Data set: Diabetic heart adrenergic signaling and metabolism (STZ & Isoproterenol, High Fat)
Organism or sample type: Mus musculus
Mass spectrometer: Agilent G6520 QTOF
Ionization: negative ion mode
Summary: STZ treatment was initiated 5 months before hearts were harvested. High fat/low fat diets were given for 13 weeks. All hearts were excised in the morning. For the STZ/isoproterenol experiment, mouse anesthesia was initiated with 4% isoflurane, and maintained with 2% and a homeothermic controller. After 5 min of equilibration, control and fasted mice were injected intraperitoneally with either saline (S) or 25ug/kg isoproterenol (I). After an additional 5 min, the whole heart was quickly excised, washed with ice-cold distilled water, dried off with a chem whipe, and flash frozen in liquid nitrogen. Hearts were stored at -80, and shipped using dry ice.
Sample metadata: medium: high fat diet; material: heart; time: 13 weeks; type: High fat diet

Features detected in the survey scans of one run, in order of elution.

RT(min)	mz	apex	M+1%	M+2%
14.16	225.977	1.1e3	-	-
14.16	289.956	9.8e2	-	-
14.16	313.890	9.6e2	-	-
14.16	379.862	9.0e2	-	-
14.18	305.928	3.3e3	-	-
14.18	377.867	1.4e3	-	-
14.18	297.915	1.2e3	-	-
14.18	315.887	1.0e3	-	-
14.18	299.911	8.7e2	-	-
14.19	361.891	9.6e2	-	-
14.23	180.944	9.0e2	-	-
14.23	303.222	8.7e2	-	-
14.24	132.932	1.7e3	-	-
14.26	276.843	2.0e3	-	-
14.26	110.893	1.4e3	-	-
14.26	470.237	9.7e2	-	-
14.28	238.851	2.0e3	-	-
14.28	443.118	1.1e3	-	-
14.28	374.764	9.4e2	-	-
14.29	116.956	1.7e3	-	-
14.29	310.783	1.3e3	-	-
14.29	198.010	9.2e2	-	-
14.29	312.782	8.9e2	-	-
14.31	160.053	1.8e3	-	-
14.31	358.787	1.4e3	-	-
14.31	923.477	1.4e3	53	-
14.31	296.808	1.1e3	-	-
14.33	292.815	1.4e3	-	-
14.33	222.878	1.3e3	-	-
14.33	368.739	9.8e2	-	-
14.34	228.838	8.9e2	-	-
14.36	419.049	2.1e3	-	-
14.36	292.817	1.6e3	-	-
14.36	141.010	1.3e3	-	-
14.36	893.579	8.7e2	-	-
14.38	204.905	2.7e3	-	-
14.38	294.811	2.2e3	-	-
14.38	441.118	2.2e3	-	-
14.38	342.813	1.3e3	-	-
14.38	145.051	1.3e3	-	-
14.38	515.262	8.9e2	-	-
14.39	487.083	3.8e3	17	-
14.39	525.042	2.6e3	-	-
14.39	461.247	1.4e3	-	-
14.41	428.012	4.9e3	17	-
14.41	523.060	1.7e3	-	-
14.43	154.909	4.4e3	-	-
14.43	540.036	3.6e3	19	-
14.44	247.032	1.0e3	-	-
14.44	260.871	1.0e3	-	-
14.44	172.996	8.8e2	-	-
14.46	156.907	1.6e3	-	-
14.47	278.838	1.7e3	-	-
14.47	443.116	1.1e3	-	-
14.47	470.240	1.0e3	-	-
14.49	72.966	1.5e3	-	-
14.52	138.935	4.6e3	-	-
14.54	381.075	9.0e2	-	-
14.54	188.896	8.5e2	-	-
14.56	253.037	9.1e2	-	-
14.57	108.897	2.1e3	-	-
14.57	423.087	1.4e3	-	-
14.57	407.264	8.9e2	-	-
14.61	212.866	8.9e2	-	-
14.62	60.990	1.7e3	-	-
14.62	238.853	1.5e3	-	-
14.69	156.982	8.5e2	-	-
14.71	145.091	8.5e2	-	-
14.72	364.104	9.9e2	-	-
14.74	443.121	9.5e2	-	-
14.79	154.937	3.4e3	-	-
14.81	489.260	1.3e3	-	-
14.84	188.895	1.1e3	-	-
14.86	247.035	1.2e3	-	-
14.86	258.910	9.0e2	-	-
14.87	134.888	1.1e3	-	-
14.92	513.278	9.2e2	-	-
14.94	116.955	1.6e3	-	-
14.94	892.577	9.2e2	-	-
14.96	245.077	4.3e3	-	-
14.96	249.020	9.1e2	-	-
14.97	246.080	1.5e3	-	-
14.97	247.036	1.1e3	-	-
14.99	399.018	2.0e3	20	-
14.99	303.221	9.9e2	-	-
15.07	261.006	1.6e3	-	-
15.09	154.925	3.4e3	-	-
15.09	276.980	2.8e3	-	-
15.09	461.256	1.1e3	-	-
15.12	581.348	8.8e2	-	-
15.17	198.945	9.8e2	-	-
15.17	258.029	9.0e2	-	-
15.19	132.931	1.2e3	-	-
15.19	345.078	1.1e3	-	-
15.19	463.257	8.5e2	-	-
15.22	489.257	1.2e3	-	-
15.30	282.239	1.2e3	-	-
15.32	272.046	2.2e3	-	-
15.34	271.093	1.0e3	-	-
15.37	482.994	3.0e3	20	-
15.37	274.043	1.0e3	-	-
15.37	249.021	9.7e2	-	-
15.42	467.021	1.5e3	-	-
15.42	959.948	1.1e3	-	-
15.45	154.932	3.6e3	-	-
15.52	938.975	9.9e2	-	-
15.54	134.889	1.3e3	-	-
15.55	828.967	1.6e3	-	-
15.55	463.255	8.5e2	-	-
15.57	461.257	1.5e3	-	-
15.59	472.236	9.1e2	-	-
15.62	489.262	1.6e3	-	-
15.62	145.051	1.1e3	-	-
15.64	120.033	8.8e2	-	-
15.65	308.065	3.8e3	-	-
15.65	513.279	1.1e3	-	-
15.65	346.019	9.2e2	-	-
15.65	167.031	8.6e2	-	-
15.67	182.051	4.0e3	-	-
15.67	272.079	3.3e3	18	-
15.67	346.023	1.2e3	-	-
15.69	328.047	4.3e3	-	-
15.69	461.254	1.3e3	-	-
15.69	366.000	1.1e3	-	-
15.69	501.250	9.4e2	-	-
15.70	78.955	1.6e3	-	-
15.70	95.957	1.4e3	-	-
15.70	503.257	1.1e3	34	-
15.70	366.004	1.0e3	-	-
15.70	488.264	9.0e2	-	-
15.72	96.965	2.8e3	-	-
15.72	244.050	1.1e3	-	-
15.74	242.071	2.2e3	-	-
15.74	145.054	1.1e3	-	-
15.74	254.065	8.5e2	-	-
15.75	122.975	2.1e3	-	-
15.75	143.041	1.1e3	-	-
15.78	288.058	8.6e2	-	-
15.80	463.262	9.1e2	-	-
15.82	503.261	1.4e3	-	-
15.82	529.269	8.5e2	-	-
15.83	515.269	1.1e3	-	-
15.87	274.042	1.2e3	-	-
15.87	198.946	1.0e3	-	-
15.88	345.070	1.2e3	-	-
15.95	470.242	1.4e3	-	-
15.95	503.258	1.1e3	-	-
15.97	122.970	1.3e3	-	-
15.97	249.021	8.7e2	-	-
16.02	513.279	1.0e3	-	-
16.03	603.942	1.4e3	-	-
16.03	134.888	1.4e3	-	-
16.08	472.232	8.4e2	-	-
16.12	327.008	8.5e2	-	-
16.15	198.944	1.1e3	-	-
16.18	449.275	9.1e2	37	-
16.18	176.037	8.8e2	-	-
16.20	122.966	1.0e3	-	-
16.23	916.442	1.1e3	111	-
16.23	116.950	1.1e3	-	-
16.27	78.955	2.8e3	-	-
16.27	447.259	1.2e3	-	-
16.27	444.225	9.1e2	-	-
16.28	177.960	1.2e3	-	-
16.28	146.035	9.5e2	-	-
16.28	145.051	8.8e2	-	-
16.28	194.904	8.6e2	-	-
16.30	345.077	1.6e3	-	-
16.30	161.987	1.2e3	-	-
16.32	146.039	8.6e2	-	-
16.33	247.032	1.9e3	-	-
16.37	881.425	1.1e3	-	-
16.37	156.935	8.9e2	-	-
16.38	487.267	2.5e3	-	-
16.40	463.252	9.6e2	-	-
16.40	236.853	9.1e2	-	-
16.45	328.047	1.4e3	-	-
16.45	282.243	1.1e3	-	-
16.45	145.053	9.7e2	-	-
16.51	407.267	1.8e3	-	-
16.51	449.277	9.7e2	-	-
16.51	515.270	8.9e2	-	-
16.55	447.265	8.9e2	-	-
16.56	116.953	1.2e3	-	-
16.58	447.257	1.0e3	-	-
16.58	1112.958	9.4e2	-	-
16.60	488.263	8.6e2	-	-
16.61	249.025	1.0e3	-	-
16.65	122.963	1.7e3	-	-
16.66	292.879	9.0e2	-	-
16.68	470.239	1.1e3	-	-
16.73	210.920	1.3e3	-	-
16.75	132.929	8.6e2	-	-
16.75	248.962	8.5e2	-	-
16.76	488.271	9.3e2	-	-
16.80	461.259	1.5e3	-	-
16.81	116.955	1.2e3	-	-
16.81	463.257	8.7e2	-	-
16.86	214.907	9.9e2	-	-
16.91	282.241	1.2e3	-	-
16.93	1112.950	9.6e2	-	-
16.95	325.013	2.0e3	-	-
16.96	581.348	8.6e2	-	-
17.00	503.258	1.0e3	-	-
17.00	174.951	8.9e2	-	-
17.03	339.021	9.2e2	-	-
17.04	258.911	1.9e3	-	-
17.04	434.286	9.4e2	-	-
17.09	515.269	9.2e2	-	-
17.13	461.258	1.6e3	-	-
17.13	116.954	1.6e3	-	-
17.16	134.889	1.1e3	-	-
17.18	357.094	1.2e3	-	-
17.18	303.220	9.1e2	-	-
17.19	489.261	1.4e3	-	-
17.19	327.015	9.4e2	-	-
17.21	174.947	1.1e3	-	-
17.21	307.066	1.1e3	-	-
17.21	328.046	9.7e2	-	-
17.23	434.282	1.0e3	-	-
17.23	132.928	8.9e2	-	-
17.26	194.904	1.1e3	-	-
17.31	280.226	1.3e3	-	-
17.33	194.900	1.1e3	-	-
17.39	287.901	9.5e2	-	-
17.39	390.240	8.7e2	-	-
17.39	248.964	8.6e2	-	-
17.43	581.350	8.4e2	-	-
17.46	256.227	1.1e3	-	-
17.48	463.260	1.0e3	-	-
17.54	134.888	9.9e2	-	-
17.56	447.257	1.1e3	-	-
17.63	503.257	9.3e2	-	-
17.66	156.936	1.2e3	-	-
17.66	220.880	8.4e2	-	-
17.69	248.964	8.7e2	-	-
17.69	307.070	8.6e2	-	-
17.77	247.031	1.4e3	-	-
17.77	463.252	1.1e3	-	-
17.79	282.241	1.0e3	-	-
17.81	287.899	9.1e2	-	-
17.84	173.950	1.2e3	-	-
17.86	268.891	1.0e3	-	-
17.87	174.948	1.2e3	-	-
17.92	461.257	1.9e3	-	-
17.92	447.259	1.2e3	-	-
17.97	116.951	1.7e3	-	-
17.97	203.059	1.4e3	-	-
18.02	214.906	1.6e3	-	-
18.07	217.075	1.7e3	-	-
18.07	220.878	8.8e2	-	-
18.09	1112.956	1.1e3	-	-
18.11	174.950	1.1e3	-	-
18.11	408.269	8.6e2	-	-
18.12	116.950	1.2e3	-	-
18.14	287.902	1.5e3	-	-
18.17	196.896	1.5e3	-	-
18.17	503.256	8.8e2	-	-
18.19	239.026	1.5e3	-	-
18.21	229.074	2.1e3	-	-
18.22	463.019	1.0e3	-	-
18.24	173.951	1.2e3	-	-
18.26	433.281	3.2e3	-	-
18.26	447.047	1.6e3	19	-
18.26	194.902	1.2e3	-	-
18.26	449.276	1.1e3	-	-
18.26	307.070	8.7e2	-	-
18.27	247.035	1.5e3	-	-
18.29	253.042	4.6e3	24	-
18.31	231.090	9.7e2	-	-
18.32	134.889	1.0e3	-	-
18.34	288.899	3.4e3	-	-
18.34	282.242	1.2e3	-	-
18.34	320.069	1.1e3	-	-
18.35	210.922	2.5e3	-	-
18.35	310.891	1.7e3	-	-
18.35	340.044	9.1e2	-	-
18.35	177.029	9.1e2	-	-
18.35	488.266	8.6e2	-	-
18.37	177.025	1.1e3	-	-
18.37	463.259	1.0e3	-	-
18.37	352.069	9.1e2	-	-
18.37	390.238	8.5e2	-	-
18.40	234.913	3.1e3	16	-
18.40	245.104	1.7e3	-	-
18.40	320.064	1.5e3	-	-
18.42	319.070	3.1e3	-	-
18.44	214.907	1.6e3	-	-
18.44	310.892	1.5e3	30	-
18.44	204.906	9.6e2	-	-
18.44	307.070	9.1e2	-	-
18.45	233.915	3.5e3	-	-
18.45	357.095	2.0e3	-	-
18.47	233.022	2.8e3	-	-
18.47	364.877	1.4e3	-	-
18.47	116.952	1.2e3	-	-
18.47	156.938	1.0e3	-	-
18.47	340.049	8.4e2	-	-
18.49	174.947	1.2e3	-	-
18.49	129.016	1.2e3	-	-
18.50	177.028	8.5e2	-	-
18.52	292.881	2.8e3	-	-
18.52	366.875	8.6e2	-	-
18.52	409.066	8.5e2	-	-
18.54	463.256	9.7e2	-	-
18.57	245.101	1.4e3	-	-
18.57	345.086	9.6e2	-	-
18.57	247.033	9.1e2	-	-
18.57	263.102	8.8e2	-	-
18.59	461.258	1.8e3	-	-
18.60	377.125	1.4e3	-	-
18.62	245.996	1.1e3	-	-
18.65	275.211	8.7e2	-	-
18.67	959.947	1.0e3	-	-
18.67	243.089	1.0e3	-	-
18.69	231.056	3.3e3	-	-
18.70	188.049	3.6e3	-	-
18.70	309.090	2.2e3	-	-
18.70	233.068	1.7e3	-	-
18.70	189.050	1.7e3	-	-
18.70	364.877	1.3e3	-	-
18.72	71.010	3.2e3	-	-
18.72	114.999	3.0e3	-	-
18.72	194.901	1.4e3	-	-
18.72	133.007	9.1e2	-	-
18.74	407.267	2.7e3	-	-
18.74	651.079	8.4e2	-	-
18.75	218.058	4.5e3	-	-
18.75	205.061	9.6e2	-	-
18.75	268.891	8.7e2	-	-
18.77	322.033	1.5e3	-	-
18.77	635.103	1.2e3	-	-
18.77	112.041	1.0e3	-	-
18.77	132.928	8.8e2	-	-
18.79	156.023	1.4e3	-	-
18.79	408.268	9.2e2	-	-
18.80	88.036	1.8e3	-	-
18.80	385.101	1.0e3	-	-
18.82	114.015	2.0e3	-	-
18.82	132.025	8.7e2	-	-
18.84	233.064	1.2e3	-	-
18.84	257.915	9.3e2	-	-
18.85	629.112	2.8e3	-	-
18.87	628.038	3.7e3	-	-
18.87	644.010	2.5e3	24	-
18.87	196.896	1.1e3	-	-
18.87	174.951	1.0e3	-	-
18.89	200.050	2.0e3	-	-
18.90	161.038	1.9e3	-	-
18.92	82.062	3.6e3	-	-
18.92	145.046	2.0e3	-	-
18.92	357.079	1.9e3	-	-
18.92	126.050	1.9e3	-	-
18.94	379.059	2.0e3	-	-
18.94	536.051	1.9e3	18	-
18.94	477.062	1.6e3	42	-
18.94	250.995	1.4e3	-	-
18.94	395.034	1.2e3	-	-
18.94	457.041	1.2e3	-	-
18.94	564.046	1.1e3	-	-
18.94	328.971	1.0e3	-	-
18.95	129.014	4.2e3	-	-
18.95	173.075	1.8e3	-	-
18.95	282.239	1.0e3	-	-
19.00	117.011	1.6e3	-	-
19.02	157.004	2.0e3	-	-
19.03	170.961	1.0e3	-	-
19.05	154.987	2.7e3	-	-
19.05	159.004	2.3e3	-	-
19.05	313.958	2.0e3	-	-
19.05	392.933	1.2e3	-	-
19.05	138.980	1.2e3	-	-
19.05	535.021	9.3e2	-	-
19.05	228.987	9.3e2	-	-
19.07	308.981	4.2e3	14	20
19.07	349.011	2.9e3	-	-
19.07	278.028	2.0e3	-	-
19.07	74.021	1.5e3	-	-
19.07	170.964	1.4e3	-	-
19.07	136.979	1.2e3	-	-
19.07	386.957	1.1e3	-	-
19.07	240.994	1.1e3	-	-
19.07	572.062	9.7e2	-	-
19.07	565.030	8.9e2	-	-
19.08	542.054	1.6e3	-	-
19.08	72.989	9.6e2	-	-
19.10	235.983	2.9e3	-	-
19.12	134.888	8.8e2	-	-
19.13	392.930	1.1e3	30	-
19.13	318.966	1.0e3	-	-
19.18	112.046	9.0e2	-	-
19.22	392.101	9.9e2	-	-
19.23	598.019	3.3e3	20	12
19.23	210.921	9.7e2	-	-
19.25	395.073	1.7e3	-	-
19.25	146.039	1.5e3	-	-
19.25	568.046	1.2e3	33	-
19.25	250.994	9.9e2	-	-
19.27	481.090	3.2e3	32	-
19.27	338.055	2.5e3	-	-
